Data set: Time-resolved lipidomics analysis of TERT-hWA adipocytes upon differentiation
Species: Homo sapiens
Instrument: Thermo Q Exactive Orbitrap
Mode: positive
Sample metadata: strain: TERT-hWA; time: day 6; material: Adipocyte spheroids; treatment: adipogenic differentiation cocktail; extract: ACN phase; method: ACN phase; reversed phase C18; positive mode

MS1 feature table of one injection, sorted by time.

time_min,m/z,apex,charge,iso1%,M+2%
23.05,514.8762,4.9e4,-,-,-
23.05,267.2686,4.8e4,-,-,-
23.05,262.0507,4.2e4,-,-,-
23.09,560.4237,5.6e4,-,-,-
23.09,286.1653,5.1e4,-,-,-
23.09,672.7783,4.7e4,-,-,-
23.09,296.2072,4.6e4,-,-,-
23.14,353.1939,5.4e4,-,-,-
23.14,276.1448,4.6e4,-,-,-
23.23,329.2304,5.6e4,-,-,-
23.23,291.1939,4.7e4,-,-,-
23.23,322.2955,4.6e4,-,-,-
23.31,274.1715,5.7e4,-,-,-
23.31,830.8088,5.2e4,-,-,-
23.31,268.1993,4.3e4,-,-,-
23.36,820.7793,5.9e4,-,-,-
23.36,448.3509,5.4e4,-,-,-
23.36,283.1755,4.7e4,-,-,-
23.36,409.2721,4.4e4,-,-,-
23.40,752.7916,7.6e4,-,-,-
23.40,267.2320,5.6e4,-,-,-
23.40,301.1632,5.1e4,-,-,-
23.40,803.5441,4.7e4,-,-,-
23.40,311.2947,4.5e4,-,-,-
23.45,327.3819,5.1e4,-,-,-
23.49,709.8261,7.9e4,-,-,-
23.49,638.6567,4.3e4,-,-,-
23.54,571.4367,5.6e4,-,-,-
23.54,538.1462,4.7e4,-,-,-
23.58,344.0351,5.8e4,-,-,-
23.58,381.3412,5.5e4,-,-,-
23.58,374.3270,4.7e4,-,-,-
23.62,257.2115,4.2e4,-,-,-
23.67,456.2305,6.2e4,-,-,-
23.67,300.2538,5.6e4,-,-,-
23.67,427.2462,5.4e4,-,-,-
23.67,359.8592,4.3e4,-,-,-
23.71,399.2501,6.5e4,-,-,-
23.71,429.3194,5.5e4,-,-,-
23.71,303.9851,4.5e4,-,-,-
23.71,498.4005,4.4e4,-,-,-
23.76,391.2582,4.6e4,-,-,-
23.76,478.9277,4.6e4,-,-,-
23.80,330.2639,5.0e4,-,-,-
23.80,357.2039,5.0e4,-,-,-
23.80,380.2285,4.7e4,-,-,-
23.85,297.2057,4.2e4,-,-,-
23.89,273.1390,4.8e4,-,-,-
23.89,421.8890,4.4e4,-,-,-
23.89,405.2643,4.3e4,-,-,-
23.93,283.1757,5.3e4,-,-,-
23.93,319.2846,4.8e4,-,-,-
23.98,672.5266,5.7e4,-,-,-
23.98,457.3505,5.4e4,-,-,-
24.02,269.0746,6.8e4,-,-,-
24.02,304.2125,5.3e4,-,-,-
24.02,344.1857,5.1e4,-,-,-
24.02,291.1569,4.9e4,-,-,-
24.02,803.5442,4.4e4,-,-,-
24.02,281.2110,4.0e4,-,-,-
24.07,628.1938,4.9e4,-,-,-
24.15,613.1840,4.8e4,-,-,-
24.20,379.2530,5.5e4,-,-,-
24.20,625.8504,4.2e4,-,-,-
24.24,556.9443,5.5e4,-,-,-
24.24,339.1783,4.7e4,-,-,-
24.29,327.3819,5.3e4,-,-,-
24.29,606.7879,5.2e4,-,-,-
24.29,631.8096,4.6e4,-,-,-
24.29,322.2956,4.6e4,-,-,-
24.29,369.2976,4.5e4,-,-,-
24.29,284.2224,4.5e4,-,-,-
24.29,833.2421,4.2e4,-,-,-
24.38,750.7947,1.1e5,-,-,-
24.38,439.8723,6.1e4,-,-,-
24.38,407.2796,5.5e4,-,-,-
24.38,297.2792,4.9e4,-,-,-
24.42,291.1938,5.2e4,-,-,-
24.42,276.1446,5.1e4,-,-,-
24.46,548.8292,1.1e5,-,-,-
24.46,303.9852,5.3e4,-,-,-
24.46,301.1635,5.0e4,-,-,-
24.46,538.1469,4.9e4,-,-,-
24.51,341.0940,5.4e4,-,-,-
24.55,301.9884,5.2e4,-,-,-
24.60,719.8550,8.5e4,-,-,-
24.60,488.9564,7.8e4,-,-,-
24.60,253.1205,4.2e4,-,-,-
24.64,402.3582,6.1e4,-,-,-
24.64,286.2745,5.2e4,-,-,-
24.64,381.3414,4.8e4,-,-,-
24.68,777.8135,6.7e4,-,-,-
24.68,568.3254,4.4e4,-,-,-
24.73,399.1786,5.9e4,-,-,-
24.73,489.8765,5.2e4,-,-,-
24.73,268.1992,4.7e4,-,-,-
24.77,305.1722,6.0e4,-,-,-
24.77,330.2642,4.4e4,-,-,-
24.82,441.2107,5.7e4,-,-,-
24.82,344.1859,5.3e4,-,-,-
24.86,555.1774,5.4e4,-,-,-
24.86,357.2040,4.9e4,-,-,-
24.91,258.2069,5.6e4,-,-,-
24.91,421.8891,5.4e4,-,-,-
24.91,309.2839,5.4e4,-,-,-
24.91,348.2022,5.1e4,-,-,-
24.91,310.9134,4.8e4,-,-,-
24.95,300.1810,5.6e4,-,-,-
24.95,371.1015,4.8e4,-,-,-
24.95,284.2223,4.5e4,-,-,-
24.99,513.3718,7.7e4,-,-,-
24.99,311.2949,4.5e4,-,-,-
25.04,341.2673,4.1e4,-,-,-
25.08,319.2846,5.4e4,-,-,-
25.08,283.9734,4.2e4,-,-,-
25.13,252.0508,5.0e4,-,-,-
25.13,322.2956,4.8e4,-,-,-
25.17,641.8387,9.3e4,-,-,-
25.17,462.1473,8.7e4,-,-,-
25.17,672.5255,5.7e4,-,-,-
25.17,276.1447,5.3e4,-,-,-
25.17,353.2302,4.8e4,-,-,-
25.17,391.2582,4.4e4,-,-,-
25.21,355.2818,7.8e4,-,-,-
25.21,371.8851,5.0e4,-,-,-
25.26,427.2462,5.5e4,-,-,-
25.26,369.2977,4.8e4,-,-,-
25.30,399.2501,6.2e4,-,-,-
25.30,289.1777,6.2e4,-,-,-
25.30,300.1138,4.6e4,-,-,-
25.30,287.1475,4.0e4,-,-,-
25.35,563.8223,5.4e4,-,-,-
25.35,364.1755,4.4e4,-,-,-
25.39,439.8725,6.0e4,-,-,-
25.39,628.1940,5.2e4,-,-,-
25.39,638.6569,4.9e4,-,-,-
25.39,295.9427,4.7e4,-,-,-
25.39,406.2809,4.3e4,-,-,-
25.44,670.8382,6.7e4,-,-,-
25.44,263.1628,5.2e4,-,-,-
25.44,405.2644,4.3e4,-,-,-
25.48,279.1940,5.1e4,-,-,-
25.48,330.1915,4.9e4,-,-,-
25.48,833.2429,4.6e4,-,-,-
25.52,367.2101,5.5e4,-,-,-
25.52,307.3042,4.9e4,-,-,-
25.57,339.1785,5.1e4,-,-,-
25.57,291.1937,4.7e4,-,-,-
25.57,399.1784,4.4e4,-,-,-
25.61,352.2339,5.5e4,-,-,-
25.66,420.9687,7.7e4,-,-,-
25.66,301.1635,5.0e4,-,-,-
25.70,334.3319,5.5e4,-,-,-
25.70,303.9853,5.0e4,-,-,-
25.75,498.4010,4.5e4,-,-,-
25.79,265.1050,7.4e4,-,-,-
25.79,334.8373,4.6e4,-,-,-
25.83,326.2544,4.8e4,-,-,-
25.83,421.8891,4.5e4,-,-,-
25.83,334.2950,4.5e4,-,-,-
25.88,407.2795,5.8e4,-,-,-
25.88,371.1014,5.4e4,-,-,-
25.88,323.1824,5.2e4,-,-,-
25.92,478.9276,4.8e4,-,-,-
25.92,344.2071,4.4e4,-,-,-
25.97,305.2453,8.0e4,-,-,-
25.97,291.1569,5.5e4,-,-,-
26.01,324.2750,1.5e5,-,-,-
26.01,300.1810,6.5e4,-,-,-
26.01,355.1734,6.1e4,-,-,-
26.01,556.9439,4.9e4,-,-,-
26.01,307.1521,4.5e4,-,-,-
26.05,291.1939,5.4e4,-,-,-
26.05,330.2641,5.2e4,-,-,-
26.10,774.2742,6.9e4,-,-,-
26.10,284.3315,5.2e4,-,-,-
26.10,322.2229,5.0e4,-,-,-
26.10,267.2687,5.0e4,-,-,-
26.10,279.1943,5.0e4,-,-,-
26.14,305.1722,5.3e4,-,-,-
26.19,536.8036,5.8e4,-,-,-
26.23,538.8005,6.2e4,-,-,-
26.23,402.3582,5.9e4,-,-,-
26.23,359.2057,5.5e4,-,-,-
26.28,441.2106,5.6e4,-,-,-
26.28,277.2155,4.9e4,-,-,-
26.28,286.2744,4.8e4,-,-,-
26.32,310.2005,6.2e4,-,-,-
26.32,344.0351,5.8e4,-,-,-
26.36,680.8671,6.4e4,-,-,-
26.36,327.3820,5.9e4,-,-,-
26.41,257.2114,5.1e4,-,-,-
26.41,555.4666,4.8e4,-,-,-
26.45,670.8383,5.1e4,-,-,-
26.45,585.4769,5.0e4,-,-,-
26.54,334.3318,5.5e4,-,-,-
26.54,631.8096,5.2e4,-,-,-
26.58,555.1776,5.9e4,-,-,-
26.58,409.9182,5.7e4,-,-,-
26.58,367.2102,5.4e4,-,-,-
26.58,312.3629,4.9e4,-,-,-
26.63,332.8973,5.4e4,-,-,-
26.63,284.2223,5.3e4,-,-,-
26.63,538.8007,4.8e4,-,-,-
26.67,295.1156,1.2e5,-,-,-
26.67,286.2017,7.4e4,-,-,-
26.67,761.2215,7.0e4,-,-,-
26.67,278.1603,4.6e4,-,-,-
26.72,263.0819,5.2e4,-,-,-
26.76,341.0940,7.3e4,-,-,-
26.76,355.1733,6.3e4,-,-,-
26.76,334.2953,4.9e4,-,-,-
26.81,336.2384,5.4e4,-,-,-
26.81,267.2687,5.3e4,-,-,-
26.81,659.5139,4.9e4,-,-,-
26.89,363.3110,4.5e4,-,-,-
26.94,524.8346,7.2e4,-,-,-
26.94,256.1624,5.3e4,-,-,-
26.94,299.1851,4.4e4,-,-,-
26.98,303.2897,9.2e4,-,-,-
26.98,268.1992,6.3e4,-,-,-
26.98,555.4664,6.0e4,-,-,-
26.98,498.4007,5.8e4,-,-,-
26.98,341.2672,5.3e4,-,-,-
27.03,395.3566,1.4e5,-,-,-
27.03,301.9007,1.2e5,-,-,-
27.03,665.4615,7.8e4,-,-,-
27.03,538.1642,7.6e4,-,-,-
27.03,330.2641,6.9e4,-,-,-
27.03,832.2418,6.5e4,-,-,-
27.03,322.2957,5.8e4,-,-,-
27.03,666.6879,5.5e4,-,-,-
27.03,391.3113,5.4e4,-,-,-
27.03,329.2108,4.9e4,-,-,-
27.07,284.2668,1.1e5,-,-,-
27.07,295.1900,6.9e4,-,-,-
27.07,456.2304,6.3e4,-,-,-
27.07,378.3214,5.2e4,-,-,-
27.07,306.2640,4.9e4,-,-,-
27.07,430.1262,4.7e4,-,-,-
27.11,546.3438,1.4e5,-,-,-
27.11,352.2339,7.0e4,-,-,-
27.11,297.2792,6.9e4,-,-,-
27.11,702.5371,6.7e4,-,-,-
27.11,316.2123,5.9e4,-,-,-
27.11,280.1756,4.9e4,-,-,-
27.11,405.2641,4.8e4,-,-,-
27.16,257.1903,1.4e5,-,-,-
27.16,274.8817,1.2e5,-,-,-
27.16,320.2436,8.4e4,-,-,-
27.16,389.2686,5.5e4,-,-,-
27.16,291.1943,5.4e4,-,-,-
27.20,283.1903,9.0e4,-,-,-
27.20,531.4781,8.3e4,-,-,-
27.20,460.3065,6.0e4,-,-,-
27.20,628.1940,6.0e4,-,-,-
27.20,353.2303,5.5e4,-,-,-
27.20,408.3323,4.9e4,-,-,-
27.20,276.2619,4.7e4,-,-,-
27.25,313.2740,1.1e5,-,-,-
27.25,317.3054,9.4e4,-,-,-
27.25,278.2694,7.7e4,-,-,-
27.25,359.8593,7.6e4,-,-,-
27.25,672.5263,6.4e4,-,-,-
27.25,391.2583,6.3e4,-,-,-
27.25,290.9526,5.5e4,-,-,-
27.25,311.2948,5.4e4,-,-,-
27.29,469.3936,1.0e5,-,-,-
27.29,260.1941,1.0e5,-,-,-
27.29,316.1755,8.8e4,-,-,-
27.29,298.2459,7.1e4,-,-,-
27.29,305.1724,6.1e4,-,-,-
27.29,256.1551,4.7e4,-,-,-
27.33,335.2215,1.4e5,-,-,-
27.33,311.2206,7.8e4,-,-,-
27.33,279.1210,6.7e4,-,-,-
27.33,332.8401,6.1e4,-,-,-
27.33,641.8383,5.1e4,-,-,-
27.33,281.8429,5.0e4,-,-,-
27.38,332.2067,1.4e5,-,-,-
27.38,409.3726,9.1e4,-,-,-
27.38,285.2427,8.3e4,-,-,-
27.38,476.4190,6.5e4,-,-,-
27.38,560.4236,6.0e4,-,-,-
27.38,638.6571,6.0e4,-,-,-
27.38,263.1633,5.8e4,-,-,-
27.38,390.8564,5.0e4,-,-,-
27.38,369.2976,4.8e4,-,-,-
27.42,594.6026,8.6e4,-,-,-
27.42,448.3510,7.8e4,-,-,-
27.42,601.4721,5.7e4,-,-,-
27.42,307.3043,5.2e4,-,-,-
27.47,336.2021,1.3e5,-,-,-
27.47,392.2289,8.3e4,-,-,-
27.47,330.1913,5.1e4,-,-,-
27.47,374.2176,4.8e4,-,-,-
27.51,355.1733,6.4e4,-,-,-
27.51,367.2104,5.1e4,-,-,-
27.56,332.0059,1.1e5,-,-,-
27.56,320.8717,9.6e4,-,-,-
27.56,368.2925,8.8e4,-,-,-
27.56,646.4601,6.4e4,-,-,-
27.56,292.1758,5.7e4,-,-,-
27.56,360.2018,5.0e4,-,-,-
27.56,363.3114,4.9e4,-,-,-
27.60,380.2799,1.4e5,-,-,-
27.60,366.2643,1.2e5,-,-,-
27.60,287.9619,1.1e5,-,-,-
27.60,362.2274,6.3e4,-,-,-
27.60,304.2124,5.8e4,-,-,-
27.60,586.4536,5.2e4,-,-,-
27.64,441.2108,6.3e4,-,-,-
27.64,498.4007,6.2e4,-,-,-
27.64,306.2427,6.2e4,-,-,-
27.64,364.2569,5.6e4,-,-,-
27.64,329.2112,5.3e4,-,-,-
27.64,281.0999,5.2e4,-,-,-
27.69,279.2322,1.6e5,-,-,-
27.69,433.3318,1.2e5,-,-,-
27.69,347.8905,9.9e4,-,-,-
27.69,400.8848,6.8e4,-,-,-
27.69,628.1941,6.3e4,-,-,-
27.73,277.1417,1.2e5,-,-,-
27.73,470.2464,1.1e5,-,-,-
27.73,330.1702,1.0e5,-,-,-
27.73,289.1777,6.5e4,-,-,-
27.73,279.1944,5.8e4,-,-,-
27.73,253.1207,4.8e4,-,-,-
27.78,464.2936,9.1e4,-,-,-
27.78,303.9852,8.0e4,-,-,-
27.78,428.1293,5.9e4,-,-,-
27.78,280.1757,5.8e4,-,-,-
27.78,305.1723,5.3e4,-,-,-
27.78,252.2174,5.0e4,-,-,-
27.82,309.2276,1.3e5,-,-,-
27.82,257.1749,6.7e4,-,-,-
27.82,327.3819,5.9e4,-,-,-
27.82,360.2376,5.4e4,-,-,-
27.86,364.2336,9.2e4,-,-,-
27.86,288.2173,7.3e4,-,-,-
27.86,626.2124,7.0e4,-,-,-
27.86,456.8475,6.7e4,-,-,-
27.86,353.2303,6.6e4,-,-,-
27.86,284.2224,5.9e4,-,-,-
27.86,659.5142,5.8e4,-,-,-
27.86,302.1592,5.4e4,-,-,-
27.86,365.1937,5.3e4,-,-,-
27.86,258.2069,5.1e4,-,-,-
27.86,405.8494,5.0e4,-,-,-
27.91,264.9102,7.3e4,-,-,-
27.95,297.1689,9.5e4,-,-,-
27.95,402.8249,7.9e4,-,-,-
27.95,283.1756,6.7e4,-,-,-
27.95,256.1624,5.5e4,-,-,-
27.95,268.1993,5.3e4,-,-,-
28.00,289.9319,1.4e5,-,-,-
28.00,299.2584,9.7e4,-,-,-
28.00,306.1914,8.7e4,-,-,-
28.00,386.9190,7.9e4,-,-,-
28.00,291.8718,6.0e4,-,-,-
28.00,281.2110,5.7e4,-,-,-
28.04,628.5003,1.2e5,-,-,-
28.04,479.3936,1.0e5,-,-,-
28.04,276.2174,8.6e4,-,-,-
28.09,356.2795,1.5e5,-,-,-
28.09,321.2406,8.5e4,-,-,-
28.09,462.1473,7.6e4,-,-,-
28.09,332.8973,7.4e4,-,-,-
28.09,267.2320,6.7e4,-,-,-
28.09,329.2110,4.9e4,-,-,-
28.09,369.2975,4.8e4,-,-,-
28.13,400.8281,8.0e4,-,-,-
28.13,389.3465,7.6e4,-,-,-
28.13,688.5217,5.6e4,-,-,-
28.13,291.1569,5.1e4,-,-,-
28.13,374.0635,4.7e4,-,-,-
28.13,372.0664,4.7e4,-,-,-
28.17,613.1840,7.5e4,-,-,-
28.17,420.2602,7.5e4,-,-,-
28.17,601.4723,6.3e4,-,-,-
28.17,418.2441,5.8e4,-,-,-
28.17,460.3065,5.1e4,-,-,-
28.17,374.2178,4.9e4,-,-,-
28.22,305.2526,1.4e5,-,-,-
28.22,321.2057,7.2e4,-,-,-
28.22,322.8687,7.2e4,-,-,-
28.22,555.4667,6.1e4,-,-,-
28.22,346.0321,5.8e4,-,-,-
28.22,409.9181,5.2e4,-,-,-
28.22,560.5216,4.5e4,-,-,-
28.26,334.1864,1.5e5,-,-,-
28.26,422.2904,1.0e5,-,-,-
28.26,346.2227,8.9e4,-,-,-
28.26,364.1753,5.0e4,-,-,-
28.31,265.1802,1.2e5,-,-,-
28.31,276.1447,7.4e4,-,-,-
28.35,295.2270,1.1e5,-,-,-
28.35,555.1775,6.7e4,-,-,-
28.39,348.2021,6.7e4,-,-,-
28.39,360.2379,6.6e4,-,-,-
